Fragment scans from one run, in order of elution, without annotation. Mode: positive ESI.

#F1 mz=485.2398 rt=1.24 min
pk 86.063 25.2, pk 120.085 18.0, pk 127.087 26.9, pk 152.058 28.4, pk 155.082 44.1, pk 171.078 55.9, pk 189.087 17.6, pk 260.126 74.8, pk 261.129 30.3, pk 286.155 14.0, pk 340.052 15.0, pk 357.175 100.0, pk 358.190 42.2, pk 402.214 15.0

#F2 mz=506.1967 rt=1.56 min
pk 86.061 55.5, pk 113.073 16.8, pk 132.016 15.3, pk 143.081 43.0, pk 171.078 35.1, pk 173.093 15.5, pk 200.131 15.8, pk 242.113 54.0, pk 243.138 15.3, pk 247.108 18.3, pk 262.111 15.0, pk 295.131 15.3, pk 318.127 100.0, pk 319.130 21.4

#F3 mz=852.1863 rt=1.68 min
pk 86.097 36.8, pk 148.059 4.2, pk 183.152 3.8, pk 229.155 100.0, pk 230.154 3.8, pk 231.171 95.3, pk 232.179 8.4, pk 413.171 3.8, pk 481.056 4.1, pk 509.315 3.8, pk 542.161 4.9, pk 593.666 4.8, pk 622.025 24.6, pk 713.734 5.5

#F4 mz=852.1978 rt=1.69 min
pk 86.097 20.8, pk 181.089 6.4, pk 213.164 5.0, pk 229.156 100.0, pk 230.159 14.0, pk 231.170 79.6, pk 232.174 10.3, pk 279.129 5.1, pk 466.007 5.2, pk 539.062 5.0, pk 622.023 19.5, pk 623.035 6.2, pk 700.761 5.5, pk 837.422 4.8

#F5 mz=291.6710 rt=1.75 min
pk 84.047 54.7, pk 86.095 100.0, pk 102.055 42.5, pk 112.050 59.7, pk 117.099 47.5, pk 154.017 44.6, pk 155.084 50.3, pk 169.133 63.3, pk 171.053 47.5, pk 173.090 56.8, pk 177.151 48.2, pk 204.150 57.6, pk 226.151 56.1, pk 263.156 50.3

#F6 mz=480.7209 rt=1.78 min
pk 86.062 18.1, pk 155.085 18.6, pk 166.098 16.7, pk 168.101 24.1, pk 169.104 22.5, pk 186.112 44.3, pk 201.124 35.3, pk 229.122 20.2, pk 293.150 100.0, pk 311.167 16.1, pk 318.157 38.5, pk 329.170 60.1, pk 384.891 16.3, pk 475.225 23.6

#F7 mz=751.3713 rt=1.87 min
pk 147.080 15.5, pk 189.089 13.0, pk 281.123 12.7, pk 283.113 13.7, pk 301.189 30.0, pk 360.154 14.0, pk 380.157 40.3, pk 433.187 12.2, pk 449.972 14.2, pk 451.183 25.2, pk 542.522 12.2, pk 602.171 12.7, pk 615.226 12.5, pk 751.374 100.0

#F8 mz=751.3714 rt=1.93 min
pk 85.032 13.7, pk 112.055 17.2, pk 244.161 35.9, pk 283.139 19.1, pk 286.996 10.7, pk 301.186 33.8, pk 380.159 13.4, pk 396.119 10.9, pk 412.456 11.1, pk 455.247 15.3, pk 470.913 11.1, pk 525.246 11.3, pk 592.557 11.6, pk 751.376 100.0

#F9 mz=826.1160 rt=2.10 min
pk 146.059 2.1, pk 159.091 2.2, pk 188.072 29.3, pk 189.073 3.2, pk 205.097 13.5, pk 540.009 2.7, pk 622.028 100.0, pk 623.031 16.0

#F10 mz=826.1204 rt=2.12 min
pk 146.064 2.1, pk 188.071 37.9, pk 189.075 5.1, pk 205.098 14.1, pk 206.102 4.1, pk 622.029 100.0, pk 623.030 14.4, pk 624.035 2.7

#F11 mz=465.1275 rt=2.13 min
pk 102.053 9.0, pk 146.061 23.1, pk 173.060 10.7, pk 188.073 100.0, pk 189.075 12.3, pk 205.101 20.0, pk 206.098 14.3, pk 228.034 10.2, pk 232.001 9.2, pk 243.125 9.3, pk 267.137 9.2, pk 298.126 10.2, pk 313.208 9.3, pk 434.677 10.0

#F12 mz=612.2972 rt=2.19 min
pk 86.062 23.4, pk 155.083 29.9, pk 170.048 19.8, pk 171.077 19.8, pk 189.088 29.5, pk 268.132 43.8, pk 286.138 100.0, pk 287.143 43.2, pk 343.164 15.1, pk 357.185 18.3, pk 430.727 15.1, pk 454.231 25.5, pk 456.202 76.4, pk 457.212 31.2

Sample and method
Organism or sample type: Bacteroides dorei
Mass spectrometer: maXis
Strain: Bacteroides dorei 5_1_36/D4
Medium: fecal culture medium with bile salts
Material: bacterial culture
Time: 72 h anaerobic incubation
Extract: methanol
Method: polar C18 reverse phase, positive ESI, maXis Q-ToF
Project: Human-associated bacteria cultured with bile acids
